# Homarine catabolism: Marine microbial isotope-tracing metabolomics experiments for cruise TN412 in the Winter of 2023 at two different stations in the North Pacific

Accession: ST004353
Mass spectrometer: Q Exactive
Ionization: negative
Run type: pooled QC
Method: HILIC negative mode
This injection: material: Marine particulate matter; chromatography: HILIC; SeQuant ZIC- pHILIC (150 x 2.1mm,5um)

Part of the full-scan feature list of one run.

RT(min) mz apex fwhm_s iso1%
13.55 143.071 2.6e4 20 -
13.56 167.057 3.9e4 28 -
13.56 276.989 2.3e4 5 -
13.58 89.023 1.8e5 10 -
13.58 87.019 2.5e4 15 -
13.59 154.995 1.1e5 10 -
13.59 82.960 2.5e4 9 -
13.62 272.019 3.5e4 46 -
13.64 101.023 9.5e4 15 -
13.64 167.997 4.6e4 12 -
13.64 170.996 3.5e4 21 -
13.64 163.024 2.6e4 7 -
13.65 145.013 1.4e5 10 -
13.65 61.004 5.5e4 10 -
13.65 256.891 5.0e4 49 -
13.67 177.040 2.0e5 12 -
13.67 204.913 1.2e5 124 -
13.67 190.918 3.3e4 19 -
13.67 239.140 2.9e4 11 -
13.69 106.040 1.9e5 5 -
13.69 159.029 5.3e4 13 -
13.69 107.035 4.5e4 7 -
13.69 135.970 2.9e4 36 -
13.69 95.024 2.2e4 8 -
13.72 61.004 5.4e4 22 -
13.72 322.863 2.8e4 18 -
13.74 61.036 7.1e4 14 -
13.74 161.009 5.1e4 8 -
13.75 178.902 2.2e4 10 -
13.77 117.928 1.1e5 36 -
13.77 235.121 4.5e4 69 -
13.77 334.897 2.9e4 9 -
13.77 72.992 2.7e4 6 -
13.78 103.998 2.0e5 74 -
13.78 151.039 3.4e4 104 -
13.78 227.041 2.7e4 14 -
13.78 293.176 2.2e4 8 -
13.80 262.908 1.1e5 56 -
13.80 138.941 5.8e4 69 -
13.80 138.910 2.2e4 8 -
13.80 125.899 1.7e4 8 -
13.81 61.027 5.6e4 14 -
13.81 283.630 3.3e4 22 -
13.81 157.012 3.0e4 14 -
13.81 288.887 2.9e4 4 -
13.81 260.880 2.6e4 7 -
13.83 284.268 3.3e4 25 -
13.83 160.949 2.7e4 6 -
13.83 93.017 2.5e4 8 -
13.84 246.930 4.0e4 34 -
13.84 194.939 2.6e4 21 -
13.84 78.958 2.5e4 11 -
13.84 333.060 2.3e4 8 -
13.84 114.019 2.2e4 5 -
13.89 278.882 4.2e4 87 -
13.91 220.887 3.8e4 26 -
13.92 164.939 2.2e4 9 -
13.94 61.027 6.4e4 12 -
13.94 197.006 3.1e4 4 -
13.95 131.034 9.7e4 10 -
13.95 339.905 4.4e4 70 -
13.95 227.041 2.5e4 26 -
13.95 314.886 2.4e4 11 -
13.99 161.045 8.2e4 8 -
13.99 146.024 4.2e4 27 -
13.99 113.023 3.7e4 13 -
13.99 201.038 3.2e4 8 -
13.99 260.880 2.5e4 7 -
14.00 163.024 3.9e4 16 -
14.00 334.897 3.0e4 11 -
14.00 168.050 3.0e4 13 -
14.00 118.926 2.4e4 6 -
14.00 288.887 1.9e4 6 -
14.02 61.005 7.2e4 12 -
14.03 137.027 7.1e4 4 -
14.03 350.871 3.1e4 26 -
14.05 135.018 2.8e4 7 -
14.08 115.003 1.5e5 11 -
14.08 137.027 1.0e5 7 -
14.08 141.001 7.5e4 40 -
14.08 328.925 5.0e4 62 -
14.08 61.010 4.1e4 13 -
14.10 121.029 2.3e5 14 -
14.10 106.040 1.4e5 6 -
14.10 294.904 5.6e4 36 -
14.10 109.040 3.5e4 6 -
14.10 312.012 2.3e4 7 -
14.11 214.080 1.1e5 41 -
14.11 284.268 2.5e4 9 -
14.13 87.044 1.9e5 60 -
14.13 211.280 2.2e4 11 -
14.14 148.961 3.9e4 47 -
14.14 167.057 3.6e4 13 -
14.14 86.024 3.2e4 12 -
14.14 114.935 3.2e4 17 -
14.14 72.992 3.0e4 8 -
14.17 188.939 1.4e5 120 -
14.17 244.906 8.0e4 56 -
14.17 138.019 5.3e4 32 -
14.19 71.013 7.1e4 23 -
14.22 181.014 5.8e4 10 -
14.22 101.980 2.0e4 6 -
14.24 157.011 3.5e4 37 -
14.24 148.112 3.4e4 7 -
14.24 160.949 3.3e4 18 -
14.24 272.019 2.6e4 18 -
14.25 154.959 4.1e4 51 -
14.27 146.965 5.4e4 57 -
14.27 344.853 4.1e4 90 -
14.27 129.055 2.8e4 18 -
14.28 152.986 3.3e4 8 -
14.28 78.958 3.1e4 25 -
14.28 199.170 3.0e4 26 -
14.28 198.968 2.6e4 13 -
14.28 178.903 2.5e4 18 -
14.28 334.896 2.4e4 15 -
14.30 61.027 5.4e4 15 -
14.30 131.034 4.0e4 16 -
14.31 205.160 9.3e4 217 -
14.33 289.034 6.9e4 19 -
14.33 280.906 3.5e4 13 -
14.33 175.024 2.9e4 5 -
14.33 228.070 2.6e4 7 -
14.33 143.071 2.5e4 10 -
14.33 207.051 1.9e4 7 -
14.35 61.036 8.0e4 16 -
14.35 184.968 2.6e4 8 -
14.35 87.019 2.4e4 20 -
14.36 212.874 2.5e4 16 -
14.38 122.967 1.8e5 74 -
14.38 196.935 4.7e4 9 -
14.39 138.910 1.7e4 5 -
14.41 100.985 1.5e5 106 -
14.41 178.934 4.8e4 94 -
14.41 171.138 4.0e4 74 -
14.44 117.928 1.1e5 46 -
14.44 239.140 2.3e4 8 -
14.47 61.001 2.5e5 13 -
14.49 74.993 1.0e5 130 -
14.49 74.024 4.0e4 67 -
14.50 86.024 4.6e4 23 -
14.53 106.040 1.3e5 9 -
14.53 109.040 5.5e4 6 -
14.55 148.112 3.2e4 33 -
14.55 190.918 2.9e4 29 -
14.58 196.935 2.8e4 23 -
14.58 154.947 2.6e4 7 -
14.60 61.003 7.6e4 19 -
14.61 162.959 2.0e5 116 -
14.61 118.008 4.0e4 32 -
14.61 112.998 2.7e4 15 -
14.63 199.170 3.1e4 22 -
14.63 314.886 2.8e4 10 -
14.64 141.001 7.2e4 21 -
14.64 109.040 4.8e4 10 -
14.64 135.970 4.4e4 53 -
14.64 212.874 3.2e4 14 -
14.66 178.902 3.6e4 25 -
14.66 283.630 3.5e4 16 -
14.66 148.961 2.7e4 20 -
14.68 91.021 1.7e5 219 -
14.68 61.026 7.0e4 10 -
14.68 115.039 6.4e4 28 -
14.69 214.081 1.4e5 36 -
14.69 95.975 3.3e4 23 -
14.69 211.280 2.7e4 22 -
14.69 284.268 2.4e4 14 -
14.69 394.851 1.9e4 4 -
14.71 259.023 3.6e4 14 -
14.77 71.013 4.2e4 10 -
14.77 120.971 4.2e4 12 -
14.77 165.019 3.1e4 27 -
14.77 154.947 3.1e4 17 -
14.78 94.992 2.3e5 70 -
14.78 149.008 1.6e5 13 -
14.80 254.919 4.3e4 79 -
14.80 78.958 2.6e4 8 -
14.80 304.861 1.9e4 7 -
14.82 140.965 7.1e4 83 -
14.82 184.938 6.8e4 13 -
14.82 310.878 4.9e4 23 -
14.82 246.930 3.9e4 12 -
14.82 334.897 3.7e4 12 -
14.82 154.959 3.2e4 24 -
14.82 168.961 2.8e4 11 -
14.83 222.915 1.8e5 114 -
14.83 228.932 1.3e5 112 -
14.83 137.940 1.2e5 74 -
14.83 250.948 4.5e4 32 -
14.83 206.046 3.7e4 31 -
14.83 272.019 3.1e4 14 -
14.83 322.863 2.8e4 21 -
14.83 115.003 2.8e4 7 -
14.86 156.939 2.8e4 6 -
14.88 117.091 5.2e4 19 -
14.88 182.931 4.8e4 115 -
14.88 167.057 3.4e4 13 -
14.89 61.002 1.2e5 5 -
14.91 223.046 1.1e5 9 -
14.91 278.882 3.3e4 23 -
